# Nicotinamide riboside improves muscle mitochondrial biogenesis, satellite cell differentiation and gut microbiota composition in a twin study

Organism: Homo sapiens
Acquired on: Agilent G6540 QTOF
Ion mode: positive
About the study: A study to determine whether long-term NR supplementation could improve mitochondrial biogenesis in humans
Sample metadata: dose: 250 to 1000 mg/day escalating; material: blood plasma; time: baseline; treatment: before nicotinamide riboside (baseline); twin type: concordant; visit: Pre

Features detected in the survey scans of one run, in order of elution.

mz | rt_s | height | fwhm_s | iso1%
136.051 | 717 | 8.7e2 | 7 | -
365.342 | 717 | 8.2e2 | 5 | -
279.160 | 717 | 7.7e2 | 9 | -
334.308 | 717 | 7.2e2 | 6 | -
440.359 | 717 | 4.7e2 | 6 | -
298.248 | 717 | 4.6e2 | 5 | -
224.127 | 717 | 4.5e2 | 4 | -
184.144 | 717 | 4.2e2 | 10 | -
141.102 | 717 | 4.1e2 | 24 | -
223.991 | 717 | 4.1e2 | 14 | -
198.185 | 717 | 5.5e2 | 7 | -
197.126 | 717 | 5.5e2 | 9 | -
150.075 | 717 | 5.4e2 | 7 | -
498.404 | 717 | 4.8e2 | 20 | -
128.107 | 717 | 4.4e2 | 11 | -
155.116 | 718 | 6.2e2 | 6 | -
372.348 | 718 | 5.9e2 | 13 | -
213.139 | 718 | 5.4e2 | 9 | -
138.100 | 718 | 4.5e2 | 9 | -
169.091 | 718 | 4.4e2 | 4 | -
149.070 | 718 | 4.1e2 | 7 | -
122.080 | 719 | 1.4e3 | 5 | -
243.135 | 719 | 9.0e2 | 14 | -
224.133 | 719 | 6.0e2 | 4 | -
133.081 | 719 | 5.8e2 | 8 | -
429.340 | 719 | 5.3e2 | 11 | -
256.172 | 719 | 5.0e2 | 7 | -
440.379 | 720 | 7.8e2 | 13 | -
396.356 | 720 | 6.4e2 | 9 | -
369.346 | 720 | 4.0e2 | 6 | -
156.138 | 720 | 4.4e2 | 32 | -
133.076 | 721 | 6.8e2 | 11 | -
313.329 | 721 | 5.9e2 | 7 | -
251.154 | 721 | 5.6e2 | 7 | -
138.102 | 721 | 5.2e2 | 6 | -
344.227 | 721 | 4.6e2 | 15 | -
572.460 | 721 | 4.4e2 | 18 | -
123.055 | 721 | 4.0e2 | 15 | -
300.201 | 722 | 6.5e2 | 6 | -
325.200 | 722 | 5.6e2 | 16 | -
283.284 | 722 | 5.1e2 | 10 | -
183.102 | 722 | 4.9e2 | 6 | -
89.060 | 722 | 4.5e2 | 16 | -
716.550 | 722 | 4.5e2 | 32 | -
169.130 | 722 | 4.3e2 | 5 | -
115.086 | 722 | 4.3e2 | 12 | -
227.174 | 723 | 2.0e3 | 21 | -
251.157 | 723 | 7.8e2 | 4 | -
213.144 | 723 | 7.7e2 | 5 | -
312.160 | 723 | 7.2e2 | 14 | -
169.087 | 723 | 5.4e2 | 7 | -
167.154 | 723 | 4.8e2 | 8 | -
406.203 | 723 | 4.5e2 | 20 | -
257.222 | 723 | 1.0e3 | 29 | -
145.076 | 723 | 5.8e2 | 8 | -
396.350 | 723 | 4.9e2 | 5 | -
228.159 | 723 | 4.7e2 | 6 | -
586.452 | 723 | 4.0e2 | 12 | -
528.435 | 724 | 4.6e2 | 6 | -
542.424 | 724 | 4.2e2 | 7 | -
170.126 | 724 | 4.1e2 | 6 | -
400.300 | 724 | 4.1e2 | 4 | -
454.370 | 725 | 5.5e2 | 7 | -
283.178 | 725 | 5.0e2 | 4 | -
193.143 | 725 | 8.3e2 | 11 | -
319.285 | 725 | 7.1e2 | 18 | -
496.340 | 725 | 5.5e2 | 29 | -
252.123 | 725 | 4.4e2 | 9 | -
279.160 | 726 | 6.9e2 | 7 | -
251.184 | 726 | 5.9e2 | 5 | -
277.196 | 726 | 5.2e2 | 7 | -
508.543 | 726 | 4.3e2 | 19 | -
354.336 | 727 | 6.7e2 | 24 | -
182.963 | 727 | 4.1e2 | 6 | -
129.102 | 727 | 1.1e3 | 8 | -
378.326 | 727 | 9.7e2 | 9 | -
228.230 | 727 | 5.8e2 | 15 | -
346.131 | 727 | 5.1e2 | 16 | -
112.040 | 727 | 4.6e2 | 15 | -
121.089 | 728 | 5.7e2 | 22 | -
396.359 | 728 | 5.5e2 | 4 | -
153.101 | 728 | 5.1e2 | 10 | -
364.307 | 728 | 4.8e2 | 7 | -
392.287 | 728 | 4.1e2 | 6 | -
372.346 | 728 | 5.4e2 | 13 | -
125.070 | 728 | 5.1e2 | 12 | -
454.394 | 728 | 5.1e2 | 4 | -
280.237 | 728 | 4.7e2 | 15 | -
382.336 | 728 | 4.6e2 | 9 | -
410.345 | 728 | 4.2e2 | 13 | -
272.259 | 729 | 5.2e2 | 6 | -
352.323 | 730 | 7.2e2 | 5 | -
645.497 | 730 | 6.2e2 | 10 | -
209.159 | 730 | 5.9e2 | 5 | -
356.078 | 730 | 5.8e2 | 3 | -
344.229 | 730 | 4.8e2 | 9 | -
547.392 | 730 | 4.8e2 | 8 | -
201.102 | 730 | 4.3e2 | 4 | -
200.201 | 730 | 4.1e2 | 7 | -
239.084 | 730 | 7.5e2 | 5 | -
226.121 | 730 | 6.9e2 | 10 | -
174.127 | 730 | 5.2e2 | 10 | -
280.241 | 730 | 4.5e2 | 6 | -
208.169 | 730 | 4.4e2 | 14 | -
211.106 | 730 | 4.3e2 | 5 | -
169.087 | 731 | 5.8e2 | 7 | -
234.097 | 731 | 5.6e2 | 15 | -
256.229 | 731 | 4.8e2 | 5 | -
349.295 | 731 | 4.2e2 | 8 | -
74.096 | 731 | 4.0e2 | 5 | -
127.086 | 732 | 6.1e2 | 6 | -
166.123 | 732 | 4.3e2 | 7 | -
131.080 | 732 | 4.1e2 | 8 | -
193.144 | 733 | 5.7e2 | 7 | -
484.398 | 733 | 5.4e2 | 17 | -
279.159 | 733 | 4.7e2 | 15 | -
208.134 | 733 | 4.6e2 | 9 | -
149.023 | 733 | 4.6e2 | 19 | -
199.128 | 733 | 9.8e2 | 5 | -
454.373 | 733 | 7.2e2 | 13 | -
277.196 | 733 | 7.1e2 | 7 | -
283.175 | 733 | 6.1e2 | 12 | -
440.355 | 733 | 5.5e2 | 2 | -
251.156 | 733 | 5.4e2 | 4 | -
311.186 | 733 | 5.3e2 | 7 | -
172.132 | 733 | 4.7e2 | 11 | -
196.146 | 734 | 6.3e2 | 6 | -
343.295 | 734 | 4.6e2 | 4 | -
711.209 | 734 | 4.5e2 | 37 | -
111.056 | 734 | 6.8e2 | 8 | -
176.144 | 735 | 5.8e2 | 6 | -
672.523 | 735 | 5.7e2 | 15 | -
277.200 | 736 | 7.1e2 | 12 | -
167.115 | 736 | 5.1e2 | 6 | -
466.374 | 736 | 4.8e2 | 26 | -
372.350 | 736 | 4.2e2 | 8 | -
199.131 | 736 | 1.4e3 | 7 | -
313.331 | 737 | 5.7e2 | 6 | -
498.411 | 737 | 4.5e2 | 4 | -
440.383 | 738 | 7.1e2 | 15 | -
213.145 | 738 | 6.7e2 | 7 | -
256.263 | 738 | 6.7e2 | 16 | -
226.121 | 738 | 5.2e2 | 8 | -
182.132 | 738 | 4.8e2 | 5 | -
200.201 | 738 | 5.2e2 | 9 | -
167.118 | 738 | 5.1e2 | 14 | -
245.115 | 738 | 4.1e2 | 5 | -
421.349 | 738 | 4.0e2 | 10 | -
679.506 | 739 | 6.2e2 | 5 | -
170.129 | 739 | 6.0e2 | 9 | -
256.175 | 739 | 5.5e2 | 29 | -
214.183 | 739 | 6.3e2 | 9 | -
346.131 | 739 | 5.0e2 | 7 | -
272.258 | 740 | 6.6e2 | 4 | -
213.123 | 740 | 5.9e2 | 9 | -
183.100 | 740 | 5.2e2 | 4 | -
150.075 | 740 | 4.6e2 | 7 | -
110.059 | 740 | 4.4e2 | 16 | -
165.111 | 740 | 4.1e2 | 4 | -
453.346 | 741 | 5.2e2 | 10 | -
337.326 | 741 | 7.1e2 | 7 | -
312.160 | 741 | 6.7e2 | 13 | -
407.336 | 741 | 5.8e2 | 10 | -
392.289 | 741 | 4.0e2 | 12 | -
256.228 | 742 | 4.9e2 | 7 | -
123.055 | 742 | 4.9e2 | 10 | -
174.127 | 742 | 4.7e2 | 6 | -
234.102 | 742 | 5.7e2 | 5 | -
74.096 | 742 | 4.8e2 | 10 | -
498.419 | 742 | 4.5e2 | 4 | -
484.404 | 742 | 4.3e2 | 6 | -
115.087 | 742 | 4.3e2 | 13 | -
121.089 | 742 | 4.0e2 | 7 | -
239.151 | 743 | 9.5e2 | 7 | -
153.101 | 743 | 5.7e2 | 13 | -
542.428 | 744 | 4.8e2 | 6 | -
319.288 | 744 | 4.5e2 | 3 | -
147.091 | 744 | 4.0e2 | 11 | -
585.477 | 745 | 5.7e2 | 12 | -
251.182 | 745 | 5.2e2 | 6 | -
211.167 | 745 | 4.1e2 | 8 | -
288.253 | 747 | 4.2e2 | 5 | -
125.070 | 747 | 4.2e2 | 6 | -
